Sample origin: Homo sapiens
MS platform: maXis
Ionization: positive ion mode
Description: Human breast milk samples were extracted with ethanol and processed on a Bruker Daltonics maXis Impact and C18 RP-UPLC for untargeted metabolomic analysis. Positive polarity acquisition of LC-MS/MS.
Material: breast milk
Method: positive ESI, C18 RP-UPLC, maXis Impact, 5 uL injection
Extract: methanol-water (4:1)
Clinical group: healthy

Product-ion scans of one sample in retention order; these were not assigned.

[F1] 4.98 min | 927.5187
intense (> 25 %): 169.1346 183.1500 211.1443 226.1188 323.1738 354.1796
moderate (5–25 %): 129.1034 217.1342 327.1652 339.1652 452.2841 511.2905 624.3713 640.3705

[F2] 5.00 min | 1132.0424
intense (> 25 %): 183.1484 198.1265 211.1448 226.1176 323.1700 436.2558
moderate (5–25 %): 309.1536 354.1765 453.2431 507.2227 511.2863 598.3032 624.3671 862.4753

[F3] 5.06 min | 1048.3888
intense (> 25 %): 183.1487 211.1422 226.1178 323.1700 436.2525 511.2863 624.3689
moderate (5–25 %): 198.1262 354.1727 408.2627 452.2867 535.3043 598.3031 697.3743

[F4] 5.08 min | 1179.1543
intense (> 25 %): 226.1187 341.1808 436.2556
moderate (5–25 %): 183.1472 198.1241 211.1437 227.1213 323.1689 342.1841 511.2863 598.3007 624.3701 905.4826 1059.6169

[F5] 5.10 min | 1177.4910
intense (> 25 %): 183.1507 211.1452 226.1182 323.1708 341.1817 436.2562
moderate (5–25 %): 198.1233 227.1183 309.1549 327.1676 342.1843 511.2849 598.3016 1059.6188

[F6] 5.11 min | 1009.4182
intense (> 25 %): 183.1498 211.1452 226.1192 341.1833 436.2527
moderate (5–25 %): 110.0725 198.1225 323.1765 487.2649 507.2236 598.3003 624.3679 640.3721 905.4806

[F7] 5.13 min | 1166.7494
intense (> 25 %): 183.1497 211.1432 226.1188 323.1705 436.2531 598.3005 640.3770
moderate (5–25 %): 110.0707 470.2455 511.2871 624.3682 640.8831 1059.6163 1143.6501

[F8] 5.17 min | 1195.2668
intense (> 25 %): 183.1484 211.1439 226.1183 268.1302 286.1395 323.1715 381.2129 399.2234 436.2552 511.2852 598.3004 624.3704 1059.6163 1143.6526

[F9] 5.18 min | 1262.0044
intense (> 25 %): 183.1479 198.1237 203.1220 211.1449 226.1184 231.1135 323.1730 436.2545 598.3021
moderate (5–25 %): 197.1299 327.1663 511.2886 624.3694 1143.6464

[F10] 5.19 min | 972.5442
intense (> 25 %): 155.1169 169.1338 183.1484 197.1287 203.1197 211.1439 226.1186 323.1718 354.1790 624.3669
moderate (5–25 %): 198.1236 231.1163 327.1673 697.3693

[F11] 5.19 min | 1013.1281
intense (> 25 %): 183.1484 211.1458 226.1182 286.1386 323.1682 354.1740 436.2533
moderate (5–25 %): 203.1181 453.2434 507.2234 511.2884 598.2997 624.3722 946.5286

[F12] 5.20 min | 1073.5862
intense (> 25 %): 183.1499 211.1433 226.1181 323.1724 354.1768 436.2532 511.2838 624.3758 640.3813 697.3676
moderate (5–25 %): 197.1281 226.1547 598.3024 640.8782
